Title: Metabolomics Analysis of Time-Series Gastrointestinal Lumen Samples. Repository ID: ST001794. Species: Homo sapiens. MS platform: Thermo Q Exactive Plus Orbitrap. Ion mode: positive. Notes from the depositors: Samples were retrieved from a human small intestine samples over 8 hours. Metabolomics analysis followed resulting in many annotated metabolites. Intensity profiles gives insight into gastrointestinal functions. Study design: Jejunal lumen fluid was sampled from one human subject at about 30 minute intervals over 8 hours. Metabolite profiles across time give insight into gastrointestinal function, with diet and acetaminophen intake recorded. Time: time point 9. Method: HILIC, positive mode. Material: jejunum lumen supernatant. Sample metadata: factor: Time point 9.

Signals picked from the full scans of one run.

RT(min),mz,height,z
0.85,214.1507,3.9e5,-
0.85,214.0328,5.8e5,-
0.86,80.0495,2.8e5,-
0.87,536.3508,2.7e5,1
0.87,491.2930,8.2e5,1
0.88,101.0793,6.5e5,-
0.88,214.1487,5.8e5,-
0.88,214.0286,2.1e5,-
0.89,88.1122,8.5e5,-
0.91,60.0447,8.6e5,-
0.91,142.0040,1.9e5,-
0.92,88.1122,8.3e5,-
0.92,101.0793,5.9e5,-
0.92,61.0399,4.8e5,-
0.92,684.6151,3.3e5,1
0.93,656.5838,4.6e5,1
0.93,628.5524,2.9e5,1
0.93,833.2433,2.7e5,1
0.93,832.2426,2.6e5,-
0.94,610.1855,1.9e6,1
0.94,684.2044,1.0e6,1
0.94,758.2231,5.2e5,1
0.94,600.5215,2.0e5,-
0.94,647.4604,1.4e6,1
0.94,73.7153,3.3e5,-
0.94,685.4369,2.7e5,1
0.94,694.4974,2.6e5,1
0.94,78.7217,2.6e5,-
0.94,75.6072,2.3e5,-
0.94,532.4403,2.2e5,-
0.95,214.1450,4.6e5,-
0.96,371.3163,1.7e6,1
0.96,518.3696,6.1e5,-
0.96,388.3428,6.0e5,-
0.96,441.2982,4.1e5,-
0.96,425.0179,4.1e5,-
0.96,702.2145,2.7e5,1
0.97,74.0966,2.2e6,-
0.97,416.3742,7.5e5,-
0.97,391.2850,6.5e5,1
0.97,628.1957,3.3e5,1
0.97,546.4011,3.3e5,-
0.97,554.1772,3.2e5,-
0.97,356.2802,3.2e5,-
0.97,531.4090,3.0e5,-
0.97,436.3425,2.6e5,-
0.97,371.1021,2.3e5,-
0.97,403.2334,6.6e5,-
0.97,448.2914,4.8e5,-
0.97,756.6363,2.7e5,1
0.97,287.2223,2.0e5,-
0.98,279.1597,1.7e6,1
0.98,149.0236,1.2e6,1
0.98,269.2481,7.7e5,-
0.98,324.2176,7.7e5,-
0.98,533.2807,3.5e5,-
0.98,519.3725,2.9e5,-
0.98,728.6039,2.3e5,-
0.98,314.3057,2.2e5,-
0.98,364.2702,2.0e5,-
0.98,283.2639,1.8e5,-
0.99,163.0757,8.8e5,-
0.99,313.1441,6.2e5,-
0.99,343.1547,5.7e5,-
0.99,388.2126,5.2e5,-
0.99,241.2166,4.4e5,-
0.99,286.2746,3.3e5,-
0.99,358.2019,3.3e5,-
0.99,255.2323,3.2e5,-
0.99,672.5416,2.8e5,-
0.99,231.1597,2.6e5,-
0.99,272.2589,2.3e5,-
0.99,700.5730,2.0e5,1
0.99,226.1595,1.9e5,-
1.00,219.1958,2.2e6,1
1.00,236.2225,1.7e6,1
1.00,399.2513,8.9e5,1
1.00,227.2010,8.1e5,1
1.00,644.5109,4.8e5,-
1.00,291.2324,4.6e5,-
1.00,308.2591,3.2e5,-
1.00,362.2908,3.2e5,-
1.00,293.2481,2.5e5,-
1.00,244.2278,2.3e5,-
1.00,290.1969,2.3e5,-
1.00,336.2903,2.3e5,-
1.00,411.2287,2.2e5,-
1.00,273.2215,2.1e5,-
1.01,304.1761,2.1e6,1
1.01,267.1726,2.1e6,1
1.01,149.0600,1.4e6,1
1.01,360.1813,1.1e6,1
1.01,332.1500,9.5e5,-
1.01,292.1761,9.1e5,-
1.01,113.0599,8.1e5,-
1.01,315.1234,7.6e5,1
1.01,376.1761,7.2e5,-
1.01,616.4796,6.7e5,1
1.01,98.9844,4.7e5,-
1.01,312.2306,3.3e5,-
1.01,215.1278,2.9e5,-
1.01,213.1854,2.9e5,-
1.01,332.2075,2.9e5,-
1.01,320.2076,2.7e5,-
1.01,376.3793,2.7e5,-
1.01,265.2169,9.2e5,-
1.01,348.2024,4.8e5,-
1.01,420.4056,4.3e5,-
1.01,307.2274,4.0e5,-
1.01,348.2753,3.4e5,-
1.01,352.2854,3.4e5,-
1.01,324.2540,3.1e5,-
1.01,237.1856,3.0e5,-
1.01,310.2746,2.8e5,-
1.01,276.1448,2.8e5,-
1.01,199.1696,2.0e5,-
1.01,327.0091,1.8e5,-
1.02,588.4481,1.0e6,1
1.02,329.1503,9.3e5,-
1.02,306.3010,8.4e5,-
1.02,560.4169,7.4e5,1
1.02,289.2743,7.1e5,-
1.02,169.1227,5.2e5,-
1.02,205.0865,5.1e5,-
1.02,553.2707,4.3e5,-
1.02,464.4319,3.6e5,-
1.02,253.1805,2.6e5,-
1.02,574.4325,2.6e5,-
1.02,392.3740,2.4e5,-
1.02,289.2168,2.4e5,-
1.02,248.1497,2.1e5,-
1.03,675.6775,2.1e6,1
1.03,313.1190,1.9e6,1
1.03,380.1169,9.7e5,1
1.03,123.1170,8.3e5,1
1.03,277.1288,6.9e5,-
1.03,320.2438,6.0e5,-
1.03,272.2228,3.9e5,-
1.03,285.0435,3.8e5,-
1.03,275.2587,3.6e5,-
1.03,326.2696,3.6e5,-
1.03,292.2853,3.4e5,-
1.03,418.2442,3.3e5,-
1.03,366.3737,2.9e5,-
1.03,294.1554,2.8e5,-
1.03,151.1120,2.3e5,-
1.03,195.1382,2.2e5,-
1.03,300.1600,2.2e5,-
1.03,340.3590,2.1e5,-
1.03,261.2429,2.1e5,-
1.03,546.4007,2.0e5,-
1.03,326.2333,2.0e5,-
1.04,191.1434,2.2e6,1
1.04,173.1329,1.9e6,-
1.04,209.1780,1.5e6,1
1.04,408.3092,1.4e6,1
1.04,254.2121,1.2e6,1
1.04,163.1484,1.1e6,-
1.04,95.0857,9.4e5,-
1.04,193.1592,7.3e5,-
1.04,211.1698,6.5e5,-
1.04,107.0857,6.3e5,-
1.04,181.1591,6.0e5,-
1.04,350.2909,5.8e5,-
1.04,81.0700,5.6e5,-
1.04,91.0544,5.5e5,-
1.04,192.1513,4.8e5,-
1.04,350.3271,4.6e5,-
1.04,227.1646,4.4e5,-
1.04,256.2277,4.4e5,-
1.04,368.3166,4.4e5,-
1.04,315.0981,4.2e5,-
1.04,214.1805,4.1e5,-
1.04,242.1756,4.1e5,-
1.04,128.1072,4.0e5,-
1.04,109.1014,3.9e5,-
1.04,532.3855,3.9e5,-
1.04,137.0600,3.7e5,-
1.04,504.3541,3.7e5,-
1.04,92.0371,3.6e5,-
1.04,84.5837,3.5e5,-
1.04,93.0701,3.4e5,-
1.04,723.6626,3.4e5,-
1.04,131.0858,3.3e5,-
1.04,175.1486,3.0e5,-
1.04,227.1282,3.0e5,-
1.04,417.3694,2.7e5,-
1.04,444.3809,2.6e5,-
1.04,97.0650,2.6e5,-
1.04,149.1328,2.5e5,-
1.04,79.0544,2.4e5,-
1.04,147.1171,2.3e5,-
1.04,233.0119,2.2e5,-
1.04,340.3220,2.0e5,-
1.04,111.0807,2.0e5,-
1.04,105.0701,2.0e5,-
1.04,643.2406,1.8e5,-
1.05,529.2093,2.4e6,1
1.05,264.2540,2.1e6,1
1.05,336.3268,1.5e6,1
1.05,381.1553,1.3e6,1
1.05,461.1122,8.8e5,-
1.05,310.3110,8.4e5,1
1.05,170.1543,7.4e5,-
1.05,249.2066,5.3e5,-
1.05,107.0705,4.1e5,-
1.05,398.3273,3.4e5,-
1.05,336.3119,3.3e5,-
1.05,121.1014,3.2e5,-
1.05,611.2151,2.7e5,-
1.05,398.1819,2.7e5,-
1.05,403.1374,2.7e5,-
1.05,394.3536,2.2e5,-
1.05,284.2955,2.2e5,-
1.05,373.1402,2.0e5,-
1.05,342.1011,2.0e5,-
1.05,263.0823,1.8e5,-
1.05,584.2642,2.1e6,-
1.05,414.3222,1.8e6,1
1.05,198.1493,1.2e6,-
1.05,200.1649,1.2e6,-
1.05,308.2802,1.2e6,1
1.05,192.1388,8.2e5,-
1.05,399.3952,6.8e5,1
1.05,291.2537,6.1e5,-
1.05,288.2540,5.9e5,-
1.05,216.1599,5.3e5,-
1.05,108.0810,5.1e5,-
1.05,299.1395,5.0e5,1
1.05,352.3219,5.0e5,-
1.05,403.3539,4.4e5,-
1.05,212.2017,3.7e5,-
1.05,181.1227,3.5e5,-
1.05,394.3172,3.2e5,-
1.05,380.3379,2.8e5,-
1.05,167.1071,2.6e5,-
1.05,180.1387,2.0e5,-
1.05,476.3223,2.0e5,-
1.05,202.1442,1.9e5,-
1.05,123.0807,1.9e5,-
1.06,611.2877,1.9e6,1
1.06,340.2491,1.1e6,1
1.06,239.1284,7.6e5,-
1.06,163.0757,6.1e5,-
1.06,297.1241,5.9e5,-
1.06,172.1336,5.9e5,-
1.06,306.1918,5.5e5,-
1.06,305.2119,5.2e5,-
1.06,170.1179,4.5e5,-
1.06,323.2224,3.7e5,-
1.06,299.2588,3.4e5,-
1.06,188.1285,3.2e5,-
1.06,256.2639,2.9e5,-
1.06,153.0913,2.4e5,-
1.06,357.1454,2.3e5,-
1.06,435.2289,2.1e5,-
1.06,294.2648,2.0e5,-
1.06,443.1016,1.9e5,-
1.07,332.2803,2.1e6,1
1.07,424.1513,1.3e6,1
1.07,297.2432,1.3e6,-
1.07,191.1798,1.1e6,1
1.07,458.3487,9.5e5,1
1.07,368.2803,6.4e5,1
1.07,195.0656,6.1e5,-
1.07,360.3117,6.0e5,-
1.07,214.0351,5.2e5,-
1.07,217.1075,4.5e5,-
1.07,135.1171,4.4e5,-
1.07,272.1501,4.1e5,-
1.07,375.3225,3.9e5,-
1.07,420.2173,3.1e5,1
1.07,438.3435,2.7e5,-
1.07,326.3061,2.5e5,-
1.07,316.2855,2.2e5,-
1.07,677.2459,2.1e5,1
1.07,219.1959,1.9e5,-
1.08,295.2275,8.9e5,1
1.08,342.3011,5.1e5,-
1.08,235.1546,4.6e5,-
1.08,325.2381,4.2e5,-
1.08,101.0599,3.9e5,-
1.08,469.2090,3.8e5,1
1.08,279.2328,3.1e5,-
1.08,334.2232,2.1e5,-
1.09,354.1014,2.3e6,1
1.09,376.3066,1.7e6,1
1.09,136.0219,1.1e6,-
1.09,274.1444,5.9e5,-
1.09,340.2854,4.3e5,-
1.09,293.2118,4.0e5,-
1.09,586.3170,3.4e5,-
1.09,518.4066,3.2e5,1
1.09,230.1756,3.2e5,-
1.09,561.2355,2.4e5,-
1.09,225.1488,2.4e5,-
1.09,404.3381,2.3e5,-
1.09,298.2747,2.2e5,-
1.09,271.2276,2.1e5,-
1.09,169.0862,1.9e5,-
1.09,221.1389,1.9e5,-
1.09,285.1240,1.5e6,1
1.09,422.3749,9.4e5,-
1.09,227.0919,8.4e5,1
1.09,385.0960,7.8e5,-
1.09,502.3748,5.6e5,-
1.09,200.2014,5.0e5,-
1.09,420.3331,4.8e5,-
1.09,333.1454,3.4e5,1
1.09,217.1627,3.0e5,-
1.09,356.2803,2.4e5,-
1.10,74.0966,2.2e6,-
1.10,304.1762,1.0e6,-
1.10,259.1183,6.5e5,-
1.10,131.1070,4.3e5,-
1.10,186.1858,1.9e5,-
1.11,629.2256,2.4e6,1
1.11,257.2229,1.2e6,1
1.11,180.1023,1.0e6,-
1.11,224.1861,8.3e5,1
1.11,241.1074,5.0e5,-
1.11,256.2277,4.9e5,-
1.11,456.1775,4.6e5,-
1.11,73.0649,3.2e5,-
1.11,252.2176,3.0e5,-
1.11,92.0371,2.9e5,-
1.11,534.2610,2.1e5,-
1.12,240.1810,9.3e5,-
1.12,149.0601,9.1e5,-
1.12,172.1699,8.2e5,-
1.12,211.0973,5.6e5,-
1.12,180.1599,5.4e5,-
1.12,124.0872,4.1e5,-
1.12,243.2072,2.6e5,-
1.12,546.4013,2.4e5,-
1.13,212.0203,5.0e5,-
1.13,716.5318,3.6e5,1
1.13,205.0977,2.8e5,-
1.13,242.2119,2.6e5,-
1.13,460.2702,2.1e5,1
1.14,88.1123,8.5e5,-
1.14,688.5008,5.6e5,1
1.14,211.1700,4.7e5,-
1.14,250.1786,4.1e5,-
1.14,272.1499,4.0e5,-
1.14,193.1592,3.7e5,-
1.14,236.1499,3.3e5,-
1.14,219.1230,3.1e5,-
1.14,255.1231,2.8e5,-
1.14,175.1486,2.2e5,-
1.14,141.0007,2.4e6,-
1.14,113.0599,5.3e5,-
1.14,214.1498,4.8e5,-
1.14,214.0353,4.6e5,-
1.14,593.2771,4.5e5,1
1.14,463.2238,4.1e5,1
1.14,300.2178,3.6e5,-
1.14,284.2075,3.1e5,-
1.14,162.0917,3.0e5,-
1.14,211.1337,2.9e5,-
1.14,272.1861,2.2e5,-
1.14,674.4843,2.0e5,-
1.14,255.1598,1.9e5,-
1.15,259.2388,8.9e5,1
1.15,171.1495,7.6e5,-
1.15,432.2389,7.6e5,1
1.15,311.1860,6.5e5,-
1.15,404.2077,5.6e5,-
1.15,280.1762,4.8e5,-
1.15,356.2439,4.8e5,-
1.15,149.1176,3.9e5,-
1.15,661.2523,3.7e5,1
1.15,102.0916,3.6e5,-
1.15,387.1810,3.5e5,-
1.15,271.0607,2.5e5,-
1.15,224.0923,2.0e5,-
1.15,263.1494,2.0e5,-
1.16,102.1279,1.3e6,-
1.16,363.1559,9.4e5,1
1.16,183.1021,8.3e5,-
1.16,214.1442,4.7e5,-
1.16,246.1706,4.3e5,-
1.16,218.1394,4.2e5,-
1.16,191.1283,3.0e5,-
1.16,384.2966,2.5e5,-
1.16,380.1617,2.2e5,-
1.16,464.2077,2.2e5,1
1.17,200.1650,1.7e6,1
1.17,330.2647,7.3e5,1
1.17,358.2960,5.1e5,1
1.17,245.2231,4.9e5,1
1.17,295.2276,4.2e5,-
1.17,329.1501,2.2e5,-
1.17,335.2200,2.1e5,-
1.17,107.0858,1.9e5,-
1.17,401.2080,1.7e6,1
1.17,356.1500,1.5e6,1
1.17,208.0973,5.9e5,-
1.17,373.1766,4.7e5,-
1.17,201.1603,4.3e5,-
